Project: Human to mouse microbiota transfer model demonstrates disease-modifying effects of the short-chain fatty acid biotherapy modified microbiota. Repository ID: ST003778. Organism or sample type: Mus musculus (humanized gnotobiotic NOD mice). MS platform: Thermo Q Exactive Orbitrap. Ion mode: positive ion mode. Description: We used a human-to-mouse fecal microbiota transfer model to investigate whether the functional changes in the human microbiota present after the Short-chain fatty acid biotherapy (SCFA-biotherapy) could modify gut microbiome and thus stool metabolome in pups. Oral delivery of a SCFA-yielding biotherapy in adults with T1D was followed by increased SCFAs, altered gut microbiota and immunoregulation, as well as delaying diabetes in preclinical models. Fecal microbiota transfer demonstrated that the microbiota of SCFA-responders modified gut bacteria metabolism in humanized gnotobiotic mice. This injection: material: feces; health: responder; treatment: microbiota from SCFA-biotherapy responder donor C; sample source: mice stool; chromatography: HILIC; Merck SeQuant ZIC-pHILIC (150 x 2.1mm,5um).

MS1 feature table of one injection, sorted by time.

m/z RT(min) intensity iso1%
208.097 8.97 5.0e6 -
260.092 8.97 4.3e6 -
282.154 8.97 1.6e6 -
266.124 8.97 1.3e6 -
390.203 8.97 1.3e6 -
201.124 8.97 1.1e6 -
324.204 8.99 1.5e6 -
331.129 8.99 1.4e6 -
434.166 8.99 1.4e6 -
313.090 8.99 1.3e6 -
353.135 8.99 1.1e6 -
406.158 9.00 2.4e6 -
350.165 9.00 1.6e6 -
364.160 9.00 1.3e6 -
187.083 9.00 1.3e6 -
424.209 9.00 1.3e6 -
829.183 9.00 1.1e6 -
100.076 9.00 1.1e6 -
432.198 9.02 2.8e6 -
197.101 9.02 2.1e6 -
383.182 9.02 1.9e6 -
257.133 9.02 1.8e6 -
348.166 9.02 1.4e6 -
394.198 9.02 1.3e6 -
440.177 9.02 1.1e6 -
316.138 9.03 2.9e6 -
265.102 9.03 2.7e6 -
380.178 9.03 1.4e6 -
400.158 9.03 1.3e6 -
99.055 9.05 2.9e6 -
181.072 9.05 1.2e6 -
243.097 9.05 1.1e6 -
234.134 9.06 5.7e6 -
477.235 9.06 2.5e6 -
362.208 9.06 1.7e6 -
240.135 9.06 1.4e6 -
248.103 9.06 1.1e6 -
117.055 9.08 4.5e6 -
231.114 9.08 3.6e6 -
189.124 9.08 3.2e6 -
143.082 9.08 1.5e6 -
210.088 9.09 5.1e6 -
320.197 9.09 3.2e6 -
296.162 9.09 3.2e6 -
337.176 9.09 2.0e6 -
354.202 9.09 2.0e6 -
376.223 9.09 1.4e6 -
388.259 9.09 1.2e6 -
341.263 9.09 1.2e6 -
247.129 9.11 2.0e6 -
191.082 9.11 1.4e6 -
186.124 9.11 1.1e6 -
246.087 9.12 4.8e6 -
289.213 9.12 3.2e6 -
338.123 9.12 1.5e6 -
220.108 9.12 1.4e6 -
314.139 9.12 1.2e6 -
211.072 9.14 1.1e6 -
264.123 9.15 1.3e6 -
352.223 9.15 1.2e6 -
253.155 9.15 1.2e6 -
274.129 9.17 4.6e6 -
278.113 9.17 2.1e6 -
168.102 9.17 1.7e6 -
233.059 9.17 1.4e6 -
146.060 9.17 1.3e6 -
362.144 9.17 1.3e6 -
304.103 9.17 1.1e6 -
293.150 9.17 1.1e6 -
293.186 9.18 5.8e6 -
159.077 9.18 2.9e6 -
365.171 9.18 1.1e6 -
236.078 9.20 4.2e6 -
150.113 9.20 3.4e6 -
324.144 9.20 2.1e6 -
371.145 9.20 1.7e6 -
208.083 9.20 1.6e6 -
408.176 9.20 1.4e6 -
333.145 9.20 1.3e6 -
238.144 9.20 1.3e6 -
484.245 9.20 1.2e6 -
397.161 9.20 1.1e6 -
366.239 9.20 1.1e6 -
338.171 9.22 5.7e6 16
308.136 9.22 2.9e6 -
349.140 9.22 2.8e6 -
617.191 9.22 2.5e6 -
218.139 9.22 2.2e6 -
263.103 9.22 1.7e6 -
221.103 9.22 1.5e6 -
295.165 9.22 1.4e6 -
338.138 9.22 1.1e6 -
257.150 9.23 3.2e6 -
232.088 9.23 1.4e6 -
185.081 9.23 1.3e6 -
336.192 9.25 4.6e6 -
99.044 9.25 3.8e6 -
213.087 9.25 3.3e6 -
218.093 9.25 1.9e6 -
374.237 9.25 1.6e6 -
468.252 9.25 1.6e6 -
284.125 9.26 5.5e6 16
216.070 9.26 3.2e6 -
340.187 9.26 1.7e6 -
378.171 9.26 1.4e6 -
320.133 9.26 1.2e6 -
310.128 9.26 1.1e6 -
326.122 9.28 4.9e6 -
269.150 9.28 2.6e6 -
210.124 9.28 1.5e6 -
173.081 9.29 2.6e6 -
241.102 9.29 1.9e6 -
399.186 9.29 1.2e6 -
172.108 9.31 5.6e6 -
406.209 9.31 4.4e6 -
276.160 9.31 3.1e6 -
168.033 9.31 3.0e6 -
254.114 9.31 2.4e6 -
366.213 9.31 2.0e6 -
220.083 9.31 1.5e6 -
294.096 9.31 1.2e6 -
179.082 9.31 1.2e6 -
218.082 9.31 1.2e6 -
237.086 9.32 4.8e6 -
320.161 9.32 1.9e6 -
380.177 9.32 1.8e6 -
267.121 9.32 1.4e6 -
280.203 9.32 1.2e6 -
199.119 9.32 1.2e6 -
138.043 9.32 1.2e6 -
451.255 9.32 1.1e6 -
184.061 9.34 3.9e6 -
110.060 9.34 3.2e6 -
275.075 9.35 3.2e6 -
318.182 9.35 2.8e6 -
198.113 9.35 2.6e6 -
364.187 9.35 2.2e6 -
334.129 9.35 1.4e6 -
177.033 9.35 1.3e6 -
523.227 9.35 1.2e6 -
407.212 9.35 1.1e6 -
262.165 9.37 4.4e6 -
303.135 9.37 1.9e6 -
400.159 9.37 1.4e6 -
327.127 9.37 1.1e6 -
209.118 9.37 1.1e6 -
208.064 9.38 5.0e6 -
188.038 9.38 2.0e6 -
324.167 9.38 1.8e6 -
291.108 9.38 1.6e6 -
364.223 9.38 1.2e6 -
126.022 9.40 3.2e6 -
409.172 9.40 3.2e6 -
174.022 9.40 3.0e6 -
215.067 9.40 2.0e6 -
178.108 9.40 1.7e6 -
300.158 9.40 1.3e6 -
126.066 9.40 1.3e6 -
321.157 9.41 4.2e6 -
295.105 9.43 2.1e6 -
162.076 9.43 2.0e6 -
100.076 9.43 1.8e6 -
277.086 9.43 1.4e6 -
309.097 9.43 1.2e6 -
269.125 9.43 1.2e6 -
333.145 9.43 1.1e6 -
303.155 9.44 3.3e6 -
334.092 9.44 3.3e6 -
187.108 9.44 3.1e6 -
360.165 9.44 2.8e6 -
113.035 9.44 2.5e6 -
186.113 9.44 2.4e6 -
378.119 9.44 2.0e6 -
282.120 9.44 2.0e6 -
377.167 9.44 1.8e6 -
326.156 9.44 1.8e6 -
227.128 9.44 1.5e6 -
199.072 9.44 1.1e6 -
152.071 9.46 5.2e6 -
334.177 9.46 1.1e6 -
225.124 9.47 4.2e6 -
206.139 9.47 3.1e6 -
209.054 9.47 1.3e6 -
365.135 9.47 1.3e6 -
397.196 9.49 2.2e6 -
196.083 9.49 1.7e6 -
290.103 9.49 1.2e6 -
368.192 9.49 1.2e6 -
245.150 9.50 3.8e6 -
323.196 9.50 2.5e6 -
198.044 9.50 1.7e6 -
350.208 9.50 1.7e6 -
383.145 9.50 1.4e6 -
294.156 9.52 2.8e6 -
224.113 9.52 2.0e6 -
394.162 9.52 1.6e6 -
233.092 9.52 1.4e6 -
829.183 9.52 1.3e6 -
360.129 9.52 1.1e6 -
396.193 9.53 5.5e6 -
